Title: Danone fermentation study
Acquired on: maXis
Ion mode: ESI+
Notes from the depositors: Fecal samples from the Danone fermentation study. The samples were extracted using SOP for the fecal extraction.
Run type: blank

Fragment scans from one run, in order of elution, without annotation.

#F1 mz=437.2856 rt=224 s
437.2846; 100%
435.2321; 83%
339.6620; 13%
334.0927; 12%
195.0618; 11%
399.2491; 10%
241.0873; 8%
421.3228; 8%
359.1502; 8%
74.9339; 8%

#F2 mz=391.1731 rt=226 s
389.1954; 100%
203.1248; 68%
373.2031; 65%
389.1607; 37%
213.1123; 33%
217.1434; 33%
189.1119; 30%
245.1424; 27%
165.0900; 24%
209.1519; 22%

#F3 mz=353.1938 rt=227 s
353.1929; 100%
351.2147; 65%
351.1826; 14%
293.1758; 7%
351.2553; 7%
211.0915; 6%
319.1942; 5%
351.1469; 4%
315.1985; 4%
165.0924; 3%

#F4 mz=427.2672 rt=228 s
427.2678; 100%
425.2171; 15%
425.2498; 11%
245.0959; 6%
205.1212; 5%
107.0832; 5%
424.2610; 4%
287.1588; 4%
411.2402; 4%
371.0797; 4%

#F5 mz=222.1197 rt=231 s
222.1178; 100%
213.1152; 41%
83.0833; 28%
181.0846; 21%
161.0652; 20%
168.0238; 13%
180.0748; 13%
181.0541; 12%
157.0157; 10%
200.1011; 9%

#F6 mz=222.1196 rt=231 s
222.1181; 100%
213.1118; 33%
204.0992; 26%
131.0042; 18%
149.0093; 16%
166.0628; 12%
181.0793; 12%
109.1027; 12%
167.0226; 12%
83.0913; 11%

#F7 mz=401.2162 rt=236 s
401.2131; 100%
139.0744; 31%
125.0933; 29%
293.2108; 24%
213.1106; 19%
83.0469; 17%
399.2054; 17%
399.2469; 16%
147.1142; 16%
121.0970; 15%

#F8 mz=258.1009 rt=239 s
215.0227; 100%
258.1028; 96%
163.0769; 52%
179.0017; 49%
197.0099; 44%
164.0755; 40%
206.0839; 36%
105.0305; 31%
106.0366; 17%
197.0766; 16%

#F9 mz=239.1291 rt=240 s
163.0745; 100%
105.0320; 54%
164.0779; 13%
117.0897; 9%
106.0392; 5%

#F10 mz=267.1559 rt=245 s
267.1559; 100%
175.1110; 5%
193.1509; 3%
174.0930; 3%
175.0674; 3%
191.0248; 3%
161.0967; 3%
95.0847; 2%
138.1051; 2%
258.1228; 2%

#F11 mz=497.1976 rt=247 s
497.1980; 100%
495.2530; 28%
261.1082; 21%
495.2985; 21%
259.0938; 16%
437.1668; 13%
317.1363; 10%
169.0816; 9%
314.1846; 8%
221.1523; 8%

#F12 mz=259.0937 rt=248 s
259.0929; 100%
252.1409; 3%
165.0863; 3%
156.9991; 2%
167.0295; 2%
134.1026; 2%
135.1172; 2%
211.1382; 2%
248.0520; 2%
133.0519; 2%

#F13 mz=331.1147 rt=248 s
149.0588; 100%
331.1121; 68%
105.0318; 13%
150.0631; 9%
293.2076; 8%
141.0873; 8%
81.0598; 7%
311.1854; 7%
275.2054; 6%
285.1520; 6%

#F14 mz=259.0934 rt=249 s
259.0960; 100%
240.9076; 7%
157.0679; 6%
227.1267; 5%
183.0851; 5%
125.0582; 4%
145.0643; 4%
149.1348; 4%
109.1014; 4%
119.0834; 3%

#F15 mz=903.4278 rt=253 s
471.1909; 100%
472.1924; 24%
301.0950; 12%
263.0795; 10%
245.0676; 10%
903.4195; 9%
473.1915; 7%
455.2243; 4%
227.0584; 4%
283.0858; 3%

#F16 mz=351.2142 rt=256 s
351.2134; 100%
349.1924; 5%
125.0927; 4%
289.1787; 2%
159.0784; 2%
175.1461; 2%
217.0754; 2%
205.1250; 2%
277.1722; 2%
140.0177; 2%

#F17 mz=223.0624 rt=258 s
223.0628; 100%
174.0770; 51%
191.0000; 49%
199.1002; 40%
209.1083; 36%
102.9735; 34%
207.1353; 32%
207.0312; 30%
151.1143; 28%
206.1686; 28%

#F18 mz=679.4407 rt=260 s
365.1357; 100%
351.2144; 94%
337.1027; 53%
353.2307; 25%
366.1376; 22%
352.2184; 20%
338.1064; 16%
365.1896; 8%
387.2028; 8%
349.2038; 7%

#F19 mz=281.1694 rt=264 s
281.1698; 100%
211.0754; 12%
263.1639; 11%
131.0845; 9%
182.1009; 9%
117.0695; 8%
223.1317; 6%
180.0662; 6%
165.0762; 6%
173.0495; 5%

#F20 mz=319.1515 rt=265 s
319.1537; 100%
149.0615; 9%
264.1834; 7%
298.1341; 7%
105.0340; 7%
242.1284; 7%
301.1768; 6%
251.8335; 6%
225.1279; 6%
97.0991; 6%

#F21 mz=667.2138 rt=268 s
353.0994; 100%
337.1052; 43%
354.1021; 18%
338.1060; 8%
337.1943; 6%
335.1717; 4%
665.3452; 3%
353.2332; 3%
353.0524; 3%
365.1387; 3%

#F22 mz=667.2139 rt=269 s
353.0983; 100%
337.1052; 65%
353.2297; 35%
354.1052; 18%
665.3527; 14%
338.1055; 9%
365.1313; 8%
337.1947; 7%
325.1939; 4%
350.1948; 4%

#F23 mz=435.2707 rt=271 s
435.2715; 100%
433.2547; 18%
433.2181; 11%
417.2559; 7%
317.1674; 5%
249.1432; 5%
165.0925; 4%
399.2327; 4%
125.0940; 3%
178.1305; 3%

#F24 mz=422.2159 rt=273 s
422.2158; 100%
250.1087; 47%
420.2438; 29%
105.0324; 25%
419.2386; 21%
420.2766; 19%
177.0770; 9%
419.7470; 7%
80.0480; 7%
363.1773; 7%

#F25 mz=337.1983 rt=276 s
337.1975; 100%
335.2160; 33%
335.1794; 17%
107.0857; 7%
293.2328; 6%
249.1017; 5%
319.1391; 5%
266.1331; 5%
190.9609; 5%
205.1041; 5%

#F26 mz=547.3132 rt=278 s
337.1030; 100%
233.0768; 20%
529.2962; 15%
125.0957; 14%
545.3115; 13%
338.1168; 12%
359.2141; 11%
545.3427; 11%
199.0957; 9%
335.1739; 9%

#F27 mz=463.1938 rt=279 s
463.1943; 100%
461.2507; 11%
461.2848; 11%
347.1112; 10%
461.2125; 6%
285.1056; 6%
171.0786; 5%
304.1609; 4%
282.1585; 4%
369.2048; 4%

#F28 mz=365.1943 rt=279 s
365.1910; 100%
363.2257; 18%
169.0158; 18%
363.1718; 16%
193.1310; 15%
363.2519; 13%
313.1441; 13%
228.0497; 12%
136.8299; 12%
265.0873; 11%

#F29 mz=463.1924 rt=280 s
463.1959; 100%
461.2769; 12%
347.1142; 11%
461.2313; 10%
309.1451; 7%
447.2378; 5%
121.0989; 5%
123.1157; 5%
461.3310; 4%
176.0708; 4%

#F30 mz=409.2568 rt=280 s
409.2558; 100%
407.2312; 13%
209.1214; 5%
121.1036; 5%
83.0506; 4%
407.1665; 4%
185.0835; 3%
333.1711; 3%
86.0546; 3%
137.0846; 3%
